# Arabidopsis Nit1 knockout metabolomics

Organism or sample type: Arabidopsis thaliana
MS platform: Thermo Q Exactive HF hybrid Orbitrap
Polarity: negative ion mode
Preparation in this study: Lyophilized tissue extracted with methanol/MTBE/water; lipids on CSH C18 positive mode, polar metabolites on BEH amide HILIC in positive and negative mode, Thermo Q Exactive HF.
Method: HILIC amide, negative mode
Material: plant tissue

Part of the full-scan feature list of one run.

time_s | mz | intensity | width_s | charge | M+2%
500 | 101.026 | 6.6e5 | 3 | - | -
500 | 85.277 | 6.4e5 | 2 | - | -
500 | 61.986 | 5.6e5 | 3 | - | -
500 | 241.012 | 5.1e5 | 2 | - | -
500 | 632.205 | 4.8e5 | 6 | - | -
500 | 513.146 | 4.7e5 | 6 | - | -
500 | 729.232 | 4.7e5 | 3 | 1 | -
500 | 544.153 | 4.2e5 | 3 | - | -
500 | 101.028 | 3.7e5 | 3 | - | -
500 | 85.279 | 3.6e5 | 2 | - | -
500 | 289.057 | 3.2e5 | 2 | - | -
500 | 232.931 | 6.4e5 | 9 | 1 | -
501 | 160.061 | 4.6e6 | 3 | 1 | -
501 | 502.178 | 1.8e6 | 3 | 1 | -
501 | 588.155 | 7.8e5 | 3 | 1 | -
502 | 192.069 | 1.2e6 | 3 | 1 | -
502 | 345.083 | 1.2e6 | 2 | 1 | -
502 | 301.020 | 7.2e5 | 3 | 1 | -
502 | 319.031 | 5.2e5 | 7 | - | -
502 | 274.057 | 5.1e5 | 3 | 1 | -
502 | 133.008 | 4.7e5 | 2 | - | -
502 | 355.107 | 4.6e5 | 2 | - | -
502 | 385.099 | 4.5e5 | 3 | - | -
502 | 219.014 | 4.0e5 | 2 | - | -
502 | 697.224 | 3.1e5 | 2 | - | -
502 | 226.039 | 2.1e6 | 3 | 1 | 5
503 | 218.030 | 3.3e5 | 2 | - | -
503 | 376.110 | 3.9e6 | 3 | 1 | 2
503 | 359.120 | 3.7e6 | 3 | 1 | 3
503 | 174.040 | 2.1e6 | 2 | 1 | -
503 | 538.178 | 7.1e5 | 3 | 1 | -
503 | 447.136 | 6.1e5 | 4 | - | -
503 | 479.162 | 5.5e5 | 6 | - | -
503 | 460.092 | 4.1e5 | 3 | - | -
503 | 117.018 | 3.6e5 | 4 | - | -
505 | 531.205 | 1.5e6 | 3 | 1 | 5
505 | 503.210 | 9.5e5 | 2 | 1 | -
505 | 171.077 | 6.4e5 | 4 | 1 | -
505 | 105.018 | 6.3e5 | 3 | - | -
505 | 274.066 | 4.0e5 | 3 | - | -
